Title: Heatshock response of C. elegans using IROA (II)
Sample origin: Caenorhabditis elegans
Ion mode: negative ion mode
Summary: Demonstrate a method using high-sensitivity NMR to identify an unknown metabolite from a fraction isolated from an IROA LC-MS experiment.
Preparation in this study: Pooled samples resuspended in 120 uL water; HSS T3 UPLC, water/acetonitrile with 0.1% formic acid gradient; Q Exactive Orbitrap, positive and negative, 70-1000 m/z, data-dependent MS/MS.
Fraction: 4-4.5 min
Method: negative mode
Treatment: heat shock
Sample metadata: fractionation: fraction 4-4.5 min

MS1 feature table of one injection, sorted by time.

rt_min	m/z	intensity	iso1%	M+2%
3.20	199.9354	3.1e4	-	-
3.20	158.8921	3.0e4	-	-
3.20	200.9326	3.0e4	-	-
3.20	162.9819	2.7e4	-	-
3.22	219.0127	2.4e5	-	-
3.22	224.0296	2.1e5	-	-
3.22	154.0358	2.0e5	-	-
3.22	171.0269	1.8e5	-	-
3.22	112.9990	1.7e5	-	-
3.22	84.9908	7.7e4	-	-
3.22	223.0262	7.6e4	-	-
3.22	107.0536	7.0e4	-	-
3.22	220.0161	6.9e4	-	-
3.22	118.9264	6.1e4	-	-
3.22	286.0000	5.5e4	-	-
3.22	157.0394	5.3e4	-	-
3.22	250.9214	5.1e4	-	-
3.22	136.1070	5.0e4	-	-
3.22	294.9521	5.0e4	-	-
3.22	253.9404	4.9e4	-	-
3.22	104.0438	4.5e4	-	-
3.22	112.9700	4.5e4	-	-
3.22	232.9971	4.3e4	-	-
3.22	292.0167	4.2e4	-	-
3.22	296.9556	4.1e4	-	-
3.22	141.0553	3.0e4	-	-
3.22	256.9543	2.9e4	-	-
3.22	309.1696	2.7e4	-	-
3.22	232.9311	2.5e4	-	-
3.24	248.9236	7.1e4	-	-
3.24	240.9278	3.9e4	-	-
3.24	173.9365	3.6e4	-	-
3.24	266.9228	3.2e4	-	-
3.24	212.9985	2.9e4	-	-
3.26	245.0801	4.6e5	-	-
3.26	247.0868	3.7e5	-	-
3.26	133.0694	1.7e5	-	-
3.26	246.0834	1.7e5	-	-
3.26	247.0771	1.4e5	-	-
3.26	249.0839	1.2e5	-	-
3.26	136.0794	9.0e4	-	-
3.26	272.0992	8.4e4	-	-
3.26	274.1059	7.5e4	-	-
3.26	137.0828	6.5e4	-	-
3.26	339.0221	4.1e4	-	-
3.26	148.9492	3.2e4	-	-
3.26	184.8891	3.1e4	-	-
3.26	288.9511	3.0e4	-	-
3.26	305.8595	2.7e4	-	-
3.26	165.0188	2.4e4	-	-
3.26	128.0445	2.2e4	-	-
3.28	131.0279	4.8e5	-	-
3.28	130.0505	4.7e5	-	-
3.28	255.1090	4.6e5	-	-
3.28	257.1157	3.7e5	9	-
3.28	132.0573	2.4e5	-	-
3.28	256.1123	1.7e5	-	-
3.28	131.0539	1.7e5	-	-
3.28	133.0606	1.6e5	-	-
3.28	130.0245	1.3e5	-	-
3.28	119.0343	1.3e5	-	-
3.28	128.0179	1.2e5	-	-
3.28	230.9238	1.1e5	-	-
3.28	323.0961	1.0e5	-	-
3.28	325.1029	9.9e4	-	-
3.28	130.9832	9.1e4	-	-
3.28	288.9354	7.8e4	-	-
3.28	390.0023	5.9e4	-	-
3.28	248.0805	5.2e4	-	-
3.28	337.0156	4.2e4	-	-
3.28	294.8844	3.8e4	-	-
3.28	368.8884	3.8e4	-	-
3.28	152.9581	3.3e4	-	-
3.28	257.9127	2.7e4	-	-
3.28	268.9528	2.2e4	-	-
3.30	127.0145	4.9e5	-	-
3.30	224.9125	1.9e5	-	-
3.30	228.9259	1.6e5	-	-
3.30	135.0674	1.2e5	-	-
3.30	226.9103	1.1e5	-	-
3.30	134.0640	9.6e4	-	-
3.30	198.0377	7.8e4	-	-
3.30	157.0902	7.5e4	-	-
3.30	152.0735	7.0e4	-	-
3.30	200.0444	4.4e4	-	-
3.30	420.8398	3.6e4	-	-
3.30	156.0869	3.4e4	-	-
3.30	136.0399	2.7e4	-	-
3.32	150.0667	8.2e4	-	-
3.32	155.0836	7.5e4	-	-
3.32	170.9442	3.9e4	-	-
3.32	192.9704	3.6e4	-	-
3.32	268.8674	3.0e4	-	-
3.34	393.0622	7.0e4	-	-
3.34	248.8861	5.9e4	-	-
3.34	112.9751	5.5e4	-	-
3.34	174.9803	5.4e4	-	-
3.34	174.9653	4.3e4	-	-
3.34	202.9177	4.1e4	-	-
3.34	174.8285	3.9e4	-	-
3.34	125.8727	3.5e4	-	-
3.34	514.8912	3.0e4	-	-
3.34	157.9278	3.0e4	-	-
3.34	136.9319	2.9e4	-	-
3.34	488.8922	2.6e4	-	-
3.36	146.9607	6.2e5	-	-
3.36	224.8027	1.9e5	-	-
3.36	226.8005	1.3e5	-	-
3.36	433.8702	4.9e4	45	-
3.36	439.8869	3.8e4	-	-
3.36	182.9452	3.5e4	-	-
3.36	508.8741	3.2e4	-	-
3.36	122.8938	3.1e4	-	-
3.36	168.8749	2.8e4	-	-
3.36	353.8947	2.6e4	-	-
3.36	379.9203	2.4e4	-	-
3.36	155.8736	2.3e4	-	-
3.38	175.9588	4.5e5	-	-
3.38	205.8389	4.2e4	-	-
3.38	324.9233	4.0e4	-	-
3.38	271.9007	4.0e4	-	-
3.38	111.0082	3.5e4	-	-
3.38	436.8770	3.4e4	-	-
3.38	475.8583	3.0e4	-	-
3.38	213.9030	2.3e4	-	-
3.38	112.9400	2.3e4	-	-
3.38	210.9296	2.2e4	-	-
3.40	180.8990	6.5e5	-	-
3.40	170.8703	4.5e5	-	-
3.40	113.9887	3.5e5	-	-
3.40	180.8615	2.1e5	-	-
3.40	114.9898	1.2e5	-	-
3.40	176.9515	1.0e5	-	-
3.40	159.9787	9.8e4	-	-
3.40	172.8296	8.9e4	-	-
3.40	237.9293	4.5e4	-	-
3.40	100.9053	4.0e4	-	-
3.40	306.9171	4.0e4	-	-
3.40	205.9313	3.7e4	-	-
3.40	174.9257	3.4e4	-	-
3.40	277.9133	3.1e4	-	-
3.40	130.8747	3.1e4	-	-
3.40	154.9278	3.1e4	-	-
3.40	97.0123	2.9e4	-	-
3.40	157.8624	2.6e4	-	-
3.40	314.9229	2.4e4	-	-
3.40	156.9779	2.2e4	-	-
3.42	134.8748	2.2e5	-	-
3.42	176.9596	1.7e5	-	-
3.42	112.9819	1.2e5	-	-
3.42	174.9478	1.0e5	-	-
3.42	138.8707	6.8e4	-	-
3.42	118.9659	5.7e4	-	-
3.42	196.0464	5.6e4	-	-
3.42	190.8906	5.2e4	-	-
3.42	90.9927	4.9e4	-	-
3.42	118.9258	4.7e4	-	-
3.42	227.0918	2.6e4	-	-
3.42	163.0395	2.5e4	-	-
3.42	214.8913	2.5e4	-	-
3.44	146.9651	1.3e5	-	-
3.44	220.9388	4.5e4	-	-
3.44	184.8571	4.3e4	-	-
3.44	148.8994	3.8e4	-	-
3.44	193.0362	3.5e4	-	-
3.44	148.9423	2.3e4	-	-
3.46	276.0169	3.2e5	30	-
3.46	275.0088	2.1e5	-	-
3.46	190.0174	1.2e5	-	-
3.46	321.0140	9.6e4	28	-
3.46	275.9788	7.1e4	-	-
3.46	260.0442	6.5e4	-	-
3.46	273.9821	6.4e4	-	-
3.46	192.0240	6.4e4	-	-
3.46	145.9298	4.7e4	-	-
3.46	344.0043	4.5e4	-	-
3.46	280.0245	4.4e4	-	-
3.46	140.8677	4.2e4	-	-
3.46	389.0016	3.9e4	-	-
3.46	188.8870	3.7e4	-	-
3.46	162.8879	3.2e4	-	-
3.46	328.0315	3.0e4	-	-
3.46	350.0241	2.9e4	-	-
3.46	190.8875	2.9e4	-	-
3.46	186.0765	2.3e4	-	-
3.48	282.0367	2.4e5	-	-
3.48	193.0272	1.5e5	-	-
3.48	281.0282	1.3e5	-	-
3.48	327.0342	8.9e4	-	-
3.48	130.0869	7.5e4	-	-
3.48	136.1070	7.3e4	-	-
3.48	228.0506	6.2e4	-	-
3.48	237.0807	6.0e4	-	-
3.48	266.0646	4.5e4	-	-
3.48	464.0071	2.5e4	-	-
3.48	135.1038	2.5e4	-	-
3.48	112.9538	2.3e4	-	-
3.50	162.0191	3.2e4	-	-
3.50	138.0273	3.1e4	-	-
3.50	158.8927	2.9e4	-	-
